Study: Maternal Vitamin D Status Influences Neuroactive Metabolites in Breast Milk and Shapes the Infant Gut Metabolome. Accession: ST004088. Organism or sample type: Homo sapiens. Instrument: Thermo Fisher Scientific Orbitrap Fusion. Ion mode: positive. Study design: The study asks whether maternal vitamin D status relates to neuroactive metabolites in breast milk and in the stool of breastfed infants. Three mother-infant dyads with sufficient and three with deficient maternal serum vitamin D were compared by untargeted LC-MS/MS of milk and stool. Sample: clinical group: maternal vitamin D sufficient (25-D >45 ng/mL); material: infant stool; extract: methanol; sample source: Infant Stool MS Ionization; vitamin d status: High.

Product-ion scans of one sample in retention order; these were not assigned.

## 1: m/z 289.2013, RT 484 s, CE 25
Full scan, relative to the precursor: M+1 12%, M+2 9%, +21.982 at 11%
150.9338  44.0 | 160.0837  28.5 | 163.0695  27.1 | 202.0777  100.0

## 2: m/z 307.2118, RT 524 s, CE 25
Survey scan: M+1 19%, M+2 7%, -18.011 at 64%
153.0035  4.3 | 155.0190  16.1 | 171.0139  100.0 | 172.0134  7.3 | 202.0777  7.5 | 223.1183  12.1 | 239.1127  38.3 | 240.1143  5.1 | 307.2118  43.0

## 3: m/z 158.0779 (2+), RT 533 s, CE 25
66.0465  3.0 | 94.0413  100.0 | 95.0446  7.3 | 96.0569  3.9 | 100.0214  3.8 | 114.9714  7.6 | 117.9594  4.5 | 126.0134  3.4 | 131.0636  97.4 | 132.0671  5.6 | 133.0595  5.8 | 139.0991  7.2

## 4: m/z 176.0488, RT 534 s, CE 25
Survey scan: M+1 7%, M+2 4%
55.9344  30.7 | 71.0604  6.8 | 71.0745  7.8 | 72.9369  9.7 | 90.9476  14.1 | 95.9953  7.8 | 96.9608  8.7 | 97.0075  12.7 | 102.0371  94.7 | 106.9919  28.7 | 113.9640  9.3 | 114.9714  100.0 | 125.0024  36.6 | 128.9508  10.8 | 130.0559  53.3 | 135.9452  38.9 | 150.9188  8.2 | 150.9307  7.0 | 150.9404  8.2 | 153.9560  12.0 | 158.0031  23.3 | 158.9615  20.9 | 176.0486  16.5

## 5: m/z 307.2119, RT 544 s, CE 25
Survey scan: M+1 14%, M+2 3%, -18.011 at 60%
59.0305  3.2 | 150.8999  4.3 | 150.9194  3.7 | 150.9319  6.3 | 150.9384  4.0 | 153.0032  28.6 | 155.0188  15.7 | 171.0139  100.0 | 172.0140  6.2 | 175.0060  3.7 | 202.0777  11.0 | 221.1024  19.0 | 223.1181  11.2 | 239.1130  39.0 | 289.2014  14.1 | 290.2031  3.6 | 307.2120  42.7

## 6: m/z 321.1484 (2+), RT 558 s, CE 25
88.0216  11.8 | 98.0838  13.4 | 109.0762  8.2 | 110.0964  10.0 | 117.0481  9.5 | 124.0756  35.0 | 125.0055  24.4 | 130.0559  18.0 | 138.0913  100.0 | 139.0947  6.6 | 144.0767  12.6 | 153.0368  10.3 | 156.0767  35.5 | 167.0636  6.5 | 176.0488  87.8 | 181.0795  12.9 | 188.0488  89.5 | 190.0644  15.8 | 191.1179  10.4 | 193.0559  10.9 | 202.0777  8.6 | 224.0979  59.6 | 236.0977  25.0 | 270.0907  60.7 | 282.0909  39.5 | 315.1486  94.2 | 316.1516  15.4 | 327.1487  34.0

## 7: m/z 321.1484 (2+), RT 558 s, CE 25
88.0216  10.0 | 98.0838  11.5 | 102.0371  8.0 | 110.0965  13.1 | 117.0481  7.4 | 124.0757  33.7 | 125.0055  23.8 | 130.0559  16.7 | 138.0913  100.0 | 139.0945  9.0 | 144.0766  12.7 | 156.0767  30.3 | 170.0635  10.0 | 173.5456  12.6 | 176.0488  75.8 | 181.0794  10.7 | 188.0488  75.1 | 190.0645  18.8 | 191.1177  9.9 | 202.0777  7.4 | 224.0977  51.2 | 225.1011  8.0 | 236.0979  26.7 | 270.0908  63.3 | 282.0906  33.3 | 315.1487  95.5 | 316.1517  15.8 | 327.1486  32.5

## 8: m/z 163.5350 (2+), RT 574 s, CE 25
66.0464  5.3 | 79.0178  8.9 | 94.0413  67.0 | 95.0446  5.8 | 100.0244  3.4 | 101.0167  86.1 | 115.0197  7.4 | 118.0349  4.1 | 120.0442  100.0 | 121.0476  8.3 | 126.0133  8.9 | 127.0181  3.7 | 128.0276  5.9 | 129.0151  5.2 | 140.5321  12.3 | 141.0336  3.0 | 142.0432  27.0 | 147.0221  4.2 | 156.0591  6.6 | 163.5352  9.0 | 187.0409  8.4 | 200.0488  14.3 | 202.0777  5.3

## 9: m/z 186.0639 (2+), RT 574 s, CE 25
94.0414  38.6 | 101.0168  44.3 | 114.9715  3.0 | 120.0443  54.4 | 121.0477  4.4 | 126.0134  6.6 | 128.0277  3.9 | 139.0324  4.1 | 140.5322  23.7 | 141.0340  4.1 | 142.0433  12.5 | 147.0221  3.0 | 156.0590  5.8 | 163.5350  100.0 | 163.9402  6.5 | 164.0366  19.7 | 200.0487  10.8

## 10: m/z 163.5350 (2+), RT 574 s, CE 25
66.0464  4.9 | 79.0178  7.8 | 94.0413  69.0 | 95.0448  4.4 | 101.0167  87.5 | 102.0200  3.7 | 103.0125  4.5 | 115.0197  6.1 | 118.0348  3.9 | 120.0443  100.0 | 121.0475  6.8 | 126.0132  5.9 | 127.0183  3.2 | 128.0276  6.6 | 129.0154  3.7 | 140.5321  6.8 | 142.0432  24.5 | 156.0588  8.6 | 163.5350  5.0 | 173.5427  3.8 | 187.0409  9.6 | 200.0490  13.8 | 202.0777  5.2

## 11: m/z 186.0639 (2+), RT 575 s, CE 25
90.9477  5.0 | 91.9557  4.0 | 94.0414  49.0 | 101.0168  56.6 | 114.9715  10.4 | 115.0199  3.2 | 119.9505  3.6 | 119.9751  8.3 | 120.0443  70.9 | 121.0477  5.1 | 126.0134  8.8 | 128.0278  4.1 | 139.0324  5.8 | 140.5322  25.6 | 141.0339  6.3 | 141.5301  4.7 | 142.0433  15.5 | 147.0220  4.4 | 153.9558  3.3 | 156.0590  8.4 | 163.5350  100.0 | 163.9403  9.5 | 164.0364  21.3 | 164.5330  14.4 | 181.9509  11.8 | 200.0488  15.5 | 202.0777  3.1 | 233.0285  5.2

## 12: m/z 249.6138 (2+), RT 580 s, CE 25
94.0412  100.0 | 95.0491  20.2 | 116.0402  25.4 | 125.0054  91.7 | 125.3725  14.4 | 126.0133  16.3 | 128.0342  20.4 | 134.5384  15.5 | 134.9814  13.8 | 135.6406  15.4 | 138.0912  52.1 | 139.0991  35.1 | 143.0635  27.6 | 150.5635  18.0 | 150.9374  16.5 | 153.0374  26.6 | 157.0676  19.1 | 157.5348  28.2 | 162.0328  39.8 | 175.0356  47.5 | 180.0639  57.1 | 202.0777  40.3 | 204.0882  16.7 | 227.0850  21.8 | 269.0778  62.7 | 270.0804  16.4 | 301.5191  14.1 | 422.1032  14.2
